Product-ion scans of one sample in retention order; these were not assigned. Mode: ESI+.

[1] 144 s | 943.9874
173.072 [27];
181.084 [37];
192.074 [29];
207.066 [32];
214.066 [37];
245.181 [25];
341.145 [26];
351.753 [28];
366.128 [28];
405.166 [31];
406.043 [23];
476.797 [26];
501.794 [23];
523.019 [46];
529.161 [23];
531.179 [34];
545.111 [28];
561.161 [23];
588.937 [32];
609.089 [35];
677.154 [25];
698.135 [33];
765.314 [29];
785.207 [25];
861.608 [33];
888.434 [24];
897.059 [25];
943.985 [100]

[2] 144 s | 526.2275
107.049 [35];
193.092 [39];
195.109 [58];
199.074 [35];
205.045 [46];
211.077 [50];
212.096 [35];
225.091 [54];
245.094 [42];
251.128 [41];
257.098 [59];
263.107 [42];
269.112 [36];
275.106 [100];
282.068 [36];
283.134 [54];
285.161 [46];
293.121 [41];
307.120 [49];
308.131 [50];
311.135 [64];
328.768 [38];
347.145 [40];
347.182 [42];
377.034 [42];
383.130 [39];
388.813 [42];
492.265 [38]

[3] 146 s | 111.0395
87.001 [39];
88.026 [75];
97.027 [37];
99.012 [100];
105.012 [15];
106.016 [30];
111.038 [46]

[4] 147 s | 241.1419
129.065 [100];
132.099 [84];
143.083 [44];
176.063 [52];
197.124 [89];
199.004 [82];
207.138 [67];
224.094 [40];
225.077 [42];
225.154 [75]

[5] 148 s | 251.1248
84.043 [70];
150.103 [59];
207.097 [21];
216.131 [54];
218.114 [100];
233.964 [78]

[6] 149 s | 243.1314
84.048 [51];
99.076 [19];
109.063 [42];
109.097 [43];
115.981 [37];
132.104 [44];
143.104 [35];
151.115 [39];
177.983 [33];
198.200 [54];
207.137 [42];
208.145 [53];
223.056 [52];
224.055 [42];
224.278 [45];
225.144 [37];
243.133 [100]

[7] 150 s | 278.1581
121.089 [66];
159.002 [39];
169.083 [52];
186.992 [44];
187.094 [46];
199.102 [56];
206.006 [44];
207.146 [30];
218.948 [46];
221.124 [82];
223.142 [38];
224.138 [29];
225.877 [25];
231.026 [41];
233.137 [55];
239.125 [71];
240.868 [43];
243.123 [100]

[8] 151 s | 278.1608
79.039 [4];
120.079 [100];
121.038 [43];
123.082 [75];
132.070 [27];
141.090 [28];
143.106 [30];
147.014 [12];
149.099 [25];
151.076 [27];
153.067 [29];
169.083 [26];
179.112 [36];
197.890 [37];
225.148 [36];
232.143 [31];
233.976 [27];
241.149 [24];
242.111 [33];
243.120 [26];
243.162 [38];
244.127 [29];
261.127 [79];
261.214 [32]

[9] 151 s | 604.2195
157.055 [42];
177.058 [38];
181.049 [100];
199.060 [42];
211.070 [31];
217.079 [34];
227.090 [61];
249.111 [34];
293.142 [26];
302.999 [20];
343.089 [16];
343.110 [22];
347.093 [39];
361.937 [35];
364.863 [29];
389.036 [19];
414.094 [23];
444.219 [37];
458.157 [37];
488.102 [25];
500.223 [15];
501.113 [21];
526.120 [25];
538.259 [16];
559.208 [25];
578.983 [30];
580.558 [20];
602.303 [25]

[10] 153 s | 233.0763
139.074 [40];
171.139 [33];
212.111 [39];
214.990 [37];
215.127 [36];
217.118 [26];
230.861 [15];
233.078 [100]

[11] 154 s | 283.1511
111.118 [17];
123.041 [11];
125.061 [29];
159.007 [23];
174.096 [22];
177.004 [21];
177.162 [19];
183.115 [23];
191.109 [20];
202.104 [18];
215.016 [17];
223.136 [23];
236.109 [29];
243.122 [13];
247.090 [14];
248.242 [19];
249.141 [15];
249.886 [12];
251.084 [26];
251.273 [10];
261.054 [12];
264.198 [14];
265.146 [38];
267.192 [18];
281.131 [27];
281.217 [22];
283.151 [100]

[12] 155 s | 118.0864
86.034 [4];
118.087 [100]

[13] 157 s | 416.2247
87.101 [40];
89.059 [88];
123.121 [49];
133.085 [97];
139.076 [34];
176.089 [41];
177.109 [50];
177.138 [45];
199.077 [34];
202.107 [33];
203.114 [41];
216.119 [50];
217.131 [49];
239.146 [42];
268.171 [37];
272.046 [60];
278.288 [42];
286.142 [33];
301.140 [31];
304.024 [49];
309.186 [31];
327.119 [36];
335.893 [47];
358.978 [43];
371.002 [41];
371.232 [41];
399.166 [43];
416.224 [100]

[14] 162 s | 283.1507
123.077 [13];
164.075 [25];
171.928 [3];
181.041 [21];
187.109 [22];
193.059 [27];
203.052 [27];
211.110 [29];
225.044 [17];
236.984 [19];
237.066 [27];
249.122 [42];
265.137 [23];
283.150 [100]

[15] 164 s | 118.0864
91.302 [4];
118.087 [100]

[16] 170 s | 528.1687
109.030 [51];
111.047 [60];
133.088 [32];
151.038 [52];
152.046 [50];
169.050 [33];
179.072 [47];
181.046 [56];
182.051 [45];
183.055 [47];
183.109 [38];
185.087 [34];
200.035 [38];
205.145 [43];
228.090 [35];
250.936 [37];
307.096 [59];
313.082 [52];
325.086 [36];
329.240 [48];
337.169 [35];
343.123 [47];
377.184 [33];
432.085 [37];
457.128 [32];
486.241 [39];
525.285 [100];
526.293 [77]

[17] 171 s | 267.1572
121.067 [39];
129.020 [28];
147.050 [38];
147.096 [17];
173.064 [42];
175.081 [35];
182.980 [34];
188.043 [23];
189.127 [43];
208.145 [31];
208.895 [14];
215.141 [28];
217.073 [28];
223.080 [24];
227.247 [31];
247.137 [27];
249.114 [32];
249.163 [8];
250.112 [34];
250.946 [23];
267.155 [100]

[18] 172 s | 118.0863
116.970 [17];
117.955 [4];
118.007 [16];
118.086 [100]

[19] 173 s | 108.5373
101.952 [41];
105.018 [100]

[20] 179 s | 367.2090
101.059 [26];
115.065 [27];
121.041 [17];
129.054 [29];
129.101 [23];
137.102 [20];
169.124 [14];
175.131 [18];
220.135 [29];
223.190 [17];
237.109 [18];
258.056 [31];
300.885 [22];
303.200 [28];
307.113 [22];
308.379 [14];
312.031 [14];
331.197 [23];
333.141 [20];
338.119 [19];
340.136 [19];
347.164 [30];
347.219 [14];
350.223 [28];
360.856 [27];
362.232 [18];
365.192 [24];
367.213 [100]

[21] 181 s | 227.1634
85.063 [42];
90.974 [44];
93.069 [52];
95.017 [55];
95.054 [53];
99.080 [47];
107.084 [45];
109.109 [62];
110.104 [46];
123.080 [38];
127.120 [40];
141.052 [32];
147.079 [49];
149.062 [42];
150.103 [35];
151.111 [100];
169.120 [68];
185.146 [44];
191.109 [37];
205.011 [32];
209.113 [45];
209.154 [94];
227.161 [89]

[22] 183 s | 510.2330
139.038 [17];
140.074 [18];
181.050 [100];
182.048 [21];
188.087 [15];
207.103 [19];
213.087 [26];
219.102 [18];
221.095 [15];
237.054 [17];
239.162 [24];
259.095 [21];
267.156 [64];
268.158 [15];
273.096 [16];
326.091 [17];
327.155 [16];
343.079 [23];
343.104 [18];
344.111 [32];
351.116 [15];
353.138 [17];
441.132 [20];
441.311 [18];
447.282 [16];
448.065 [15];
498.473 [20];
507.232 [19]

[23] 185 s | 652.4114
133.102 [28];
177.107 [44];
181.047 [28];
190.052 [39];
191.136 [24];
209.155 [52];
263.074 [27];
279.106 [36];
281.181 [25];
285.135 [71];
293.131 [34];
325.091 [26];
355.079 [30];
358.184 [27];
361.227 [30];
363.137 [24];
369.094 [26];
371.219 [33];
374.071 [31];
383.196 [34];
388.225 [30];
393.186 [100];
394.180 [25];
459.273 [27];
504.152 [27];
557.344 [36];
605.161 [24];
652.403 [60]

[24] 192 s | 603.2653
139.015 [6];
160.056 [6];
168.071 [7];
173.058 [6];
183.063 [7];
209.050 [7];
211.098 [7];
227.057 [25];
231.060 [6];
245.072 [11];
246.075 [8];
260.078 [7];
263.078 [18];
267.164 [6];
281.084 [9];
301.064 [5];
319.147 [5];
360.139 [6];
393.188 [6];
415.095 [6];
415.162 [100];
416.173 [13];
417.165 [7];
425.109 [5];
433.180 [9];
435.119 [5];
437.145 [7];
603.271 [5]

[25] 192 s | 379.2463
89.060 [16];
90.064 [16];
109.065 [17];
125.092 [23];
133.086 [81];
135.093 [16];
137.069 [24];
145.049 [19];
155.095 [17];
171.101 [32];
172.102 [16];
177.109 [16];
179.120 [18];
181.052 [17];
182.099 [18];
189.113 [100];
221.134 [44];
225.115 [24];
232.134 [17];
243.023 [16];
265.165 [22];
342.229 [16];
350.088 [16];
362.164 [16];
362.228 [18];
362.234 [26];
362.729 [20];
363.724 [19]

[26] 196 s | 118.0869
81.975 [35];
118.087 [100]

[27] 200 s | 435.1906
137.060 [47];
139.073 [38];
169.070 [38];
173.150 [52];
181.046 [84];
183.066 [51];
187.071 [39];
218.111 [45];
219.084 [39];
219.131 [54];
221.133 [40];
235.108 [49];
236.103 [61];
247.175 [40];
275.163 [39];
319.165 [61];
323.005 [51];
335.033 [45];
339.136 [39];
363.182 [41];
395.086 [34];
399.149 [49];
399.238 [46];
405.158 [38];
417.146 [100];
417.171 [46];
418.165 [53];
420.201 [46]

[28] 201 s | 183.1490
85.065 [11];
98.985 [8];
119.082 [6];
131.974 [7];
141.959 [12];
148.936 [7];
152.200 [3];
156.140 [100];
157.143 [16];
159.976 [10];
160.970 [7];
161.966 [6];
165.090 [10];
166.003 [7];
168.092 [11];
177.982 [19];
183.147 [68]

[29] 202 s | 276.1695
96.088 [35];
105.069 [39];
115.114 [32];
122.101 [26];
171.097 [43];
188.128 [34];
191.103 [32];
198.088 [32];
210.896 [26];
225.059 [36];
232.183 [39];
233.067 [31];
233.186 [85];
233.927 [7];
240.159 [28];
241.105 [34];
276.169 [100]

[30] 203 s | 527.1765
105.032 [45];
121.038 [52];
167.070 [50];
181.047 [100];
182.061 [42];
184.076 [44];
185.084 [61];
187.006 [48];
199.058 [39];
211.095 [65];
225.109 [44];
239.054 [40];
239.801 [41];
249.069 [46];
256.207 [38];
279.147 [39];
286.146 [49];
290.070 [49];
317.133 [35];
319.150 [40];
327.173 [35];
343.097 [50];
368.120 [52];
501.166 [47];
507.076 [47];
512.349 [46];
525.231 [38];
525.269 [58]

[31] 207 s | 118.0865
101.147 [22];
118.086 [100]

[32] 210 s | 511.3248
89.062 [46];
102.067 [48];
133.085 [79];
156.062 [41];
167.070 [71];
167.124 [44];
175.073 [46];
175.099 [46];
221.139 [50];
239.158 [50];
243.150 [54];
263.161 [44];
279.859 [46];
283.117 [52];
304.707 [49];
309.201 [41];
310.141 [46];
323.194 [51];
349.118 [46];
355.195 [42];
375.160 [41];
384.240 [54];
494.294 [100];
495.273 [52];
502.807 [87];
509.272 [77];
509.329 [41];
511.326 [43]

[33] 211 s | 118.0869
117.970 [16];
118.087 [100]

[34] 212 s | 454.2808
89.060 [51];
117.093 [80];
133.086 [52];
145.121 [80];
188.957 [52];
189.094 [64];
189.124 [56];
193.079 [100];
199.128 [73];
218.043 [52];
227.739 [61];
230.009 [46];
259.030 [69];
328.188 [68];
331.064 [68];
341.207 [71];
342.729 [40];
347.045 [65];
351.145 [55];
357.195 [58];
365.204 [61];
367.061 [69];
371.228 [43];
402.218 [45];
435.242 [68];
437.315 [68];
452.130 [46];
452.270 [51]

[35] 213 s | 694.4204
89.060 [32];
131.069 [46];
159.099 [34];
165.054 [35];
174.080 [31];
191.114 [38];
225.116 [41];
226.050 [35];
239.134 [36];
275.113 [43];
324.833 [40];
337.111 [41];
337.140 [37];
346.212 [48];
385.980 [40];
429.028 [37];
433.172 [34];
436.223 [41];
437.233 [35];
468.263 [45];
502.663 [33];
509.169 [36];
567.816 [49];
611.363 [34];
664.909 [34];
680.396 [41];
685.907 [100];
686.408 [57]

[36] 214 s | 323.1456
99.071 [24];
115.114 [33];
151.096 [20];
155.068 [30];
157.105 [32];
161.155 [17];
200.761 [19];
204.070 [23];
204.943 [31];
215.065 [26];
219.213 [19];
231.129 [23];
235.081 [17];
249.110 [23];
269.178 [20];
274.102 [26];
289.167 [19];
290.205 [17];
293.367 [23];
297.121 [21];
305.166 [19];
305.190 [21];
305.923 [19];
307.197 [17];
307.863 [25];
313.064 [14];
321.176 [28];
323.146 [100]

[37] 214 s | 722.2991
95.910 [8];
97.025 [7];
139.052 [8];
163.038 [7];
179.064 [7];
181.049 [100];
181.084 [7];
182.053 [18];
195.106 [9];
199.060 [10];
200.066 [7];
205.131 [10];
220.109 [8];
221.115 [9];
239.765 [9];
251.182 [7];
307.186 [7];
325.077 [7];
331.153 [14];
343.099 [28];
343.156 [10];
344.109 [7];
383.200 [7];
473.219 [7];
499.330 [8];
688.275 [9];
704.147 [10];
719.907 [9]

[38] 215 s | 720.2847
132.981 [17];
181.049 [100];
182.050 [17];
194.124 [13];
194.155 [15];
199.072 [19];
219.110 [17];
238.145 [13];
240.159 [13];
255.094 [12];
267.120 [13];
293.116 [15];
297.109 [14];
308.177 [14];
313.139 [15];
322.116 [13];
326.085 [13];
331.147 [25];
343.099 [31];
468.981 [14];
491.203 [16];
494.292 [12];
507.286 [16];
591.850 [13];
611.328 [13];
673.260 [19];
710.407 [13];
716.433 [14]

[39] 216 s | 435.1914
95.087 [23];
104.926 [23];
107.049 [37];
107.073 [21];
108.051 [20];
121.042 [37];
122.042 [18];
123.048 [23];
146.068 [20];
162.059 [26];
167.070 [19];
181.054 [20];
209.076 [22];
216.125 [24];
219.166 [24];
243.122 [22];
247.069 [19];
249.113 [38];
261.773 [22];
381.189 [25];
381.224 [19];
390.084 [26];
400.144 [20];
401.150 [22];
417.184 [22];
418.186 [36];
425.158 [23];
435.191 [100]

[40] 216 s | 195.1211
91.071 [46];
146.001 [64];
151.113 [62];
179.096 [31];
195.123 [100]

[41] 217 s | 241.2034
109.032 [21];
115.086 [7];
123.118 [26];
140.140 [19];
147.120 [17];
157.090 [23];
168.154 [24];
200.201 [12];
201.943 [29];
207.103 [12];
225.110 [21];
231.102 [21];
241.203 [100]

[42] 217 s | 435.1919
121.038 [62];
123.088 [50];
125.032 [45];
155.105 [68];
173.121 [69];
189.051 [45];
200.094 [52];
209.116 [60];
209.156 [52];
213.114 [56];
215.124 [65];
217.143 [54];
227.049 [53];
227.127 [100];
273.181 [60];
325.016 [47];
328.026 [48];
363.251 [51];
376.016 [80];
378.688 [63];
388.159 [45];
391.251 [43];
392.258 [66];
399.079 [71];
413.156 [80];
417.183 [54];
417.256 [46];
419.171 [56]

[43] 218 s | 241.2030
113.060 [46];
124.124 [53];
201.096 [38];
219.964 [25];
223.118 [45];
224.135 [40];
241.204 [100]

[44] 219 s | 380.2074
125.134 [91];
169.039 [59];
173.087 [89];
175.065 [85];
177.091 [64];
196.068 [74];
197.102 [69];
242.168 [76];
247.190 [61];
249.207 [65];
250.121 [72];
257.118 [68];
262.208 [65];
273.171 [59];
275.163 [70];
290.212 [61];
291.249 [62];
307.186 [73];
308.131 [51];
317.165 [70];
325.231 [55];
331.224 [100];
333.159 [65];
336.206 [55];
361.211 [69];
363.141 [69];
363.167 [66];
374.341 [76]

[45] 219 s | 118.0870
116.962 [9];
117.155 [12];
118.088 [100]

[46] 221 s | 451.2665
121.065 [67];
121.100 [62];
135.087 [58];
140.065 [62];
147.081 [55];
172.087 [82];
175.112 [56];
179.075 [74];
209.084 [76];
215.144 [63];
245.119 [69];
252.093 [55];
255.129 [57];
275.219 [69];
277.135 [76];
307.164 [62];
309.186 [69];
332.161 [58];
362.183 [62];
368.128 [78];
392.163 [69];
411.126 [66];
416.217 [60];
428.419 [73];
431.226 [66];
448.936 [65];
449.251 [100];
451.267 [88]

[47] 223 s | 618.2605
103.041 [77];
142.121 [74];
151.076 [70];
154.057 [67];
181.049 [96];
223.098 [69];
239.125 [81];
268.060 [73];
270.026 [60];
290.985 [71];
311.147 [64];
369.193 [71];
375.206 [76];
443.146 [63];
464.005 [84];
474.036 [86];
489.209 [83];
519.316 [69];
536.282 [90];
569.304 [61];
580.362 [80];
596.220 [61];
600.246 [69];
612.872 [70];
615.217 [64];
616.238 [63];
616.366 [70];
618.265 [100]

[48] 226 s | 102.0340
79.019 [90];
88.025 [100];
97.029 [76]

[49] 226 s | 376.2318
76.078 [23];
99.045 [28];
121.065 [31];
141.057 [26];
147.050 [30];
161.134 [33];
176.108 [25];
177.125 [24];
187.117 [33];
188.128 [100];
189.116 [34];
203.128 [23];
206.139 [26];
211.130 [32];
233.125 [26];
254.025 [33];
295.150 [26];
312.136 [25];
322.241 [24];
325.201 [29];
327.112 [23];
329.020 [23];
339.207 [39];
341.200 [26];
343.218 [35];
359.214 [26];
360.199 [33];
376.232 [71]

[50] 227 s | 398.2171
109.065 [36];
118.842 [23];
151.040 [27];
163.109 [28];
165.090 [26];
171.061 [28];
183.100 [21];
188.073 [32];
204.889 [20];
209.116 [19];
210.083 [21];
211.130 [26];
221.160 [23];
223.133 [38];
245.156 [24];
253.199 [30];
297.073 [33];
301.192 [25];
306.177 [26];
341.244 [32];
347.186 [18];
351.116 [33];
361.174 [27];
361.234 [22];
365.197 [28];
381.129 [24];
396.237 [17];
398.212 [100]

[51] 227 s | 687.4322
130.072 [39];
139.116 [55];
161.132 [49];
175.110 [47];
191.106 [38];
192.080 [44];
193.057 [36];
197.010 [39];
219.140 [48];
222.089 [52];
231.024 [52];
235.096 [38];
271.099 [35];
283.131 [100];
295.096 [38];
309.109 [44];
344.107 [45];
371.086 [44];
376.143 [39];
409.182 [49];
418.113 [35];
471.231 [40];
545.506 [46];
549.166 [39];
613.252 [42];
667.505 [36];
670.677 [49];
678.919 [38]

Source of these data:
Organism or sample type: Homo sapiens
MS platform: maXis
Method: C18 positive ESI, maXis Q-TOF
Treatment: common beauty products applied
Clinical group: healthy
Material: skin swab, Face
Time: week 5.5
Dataset: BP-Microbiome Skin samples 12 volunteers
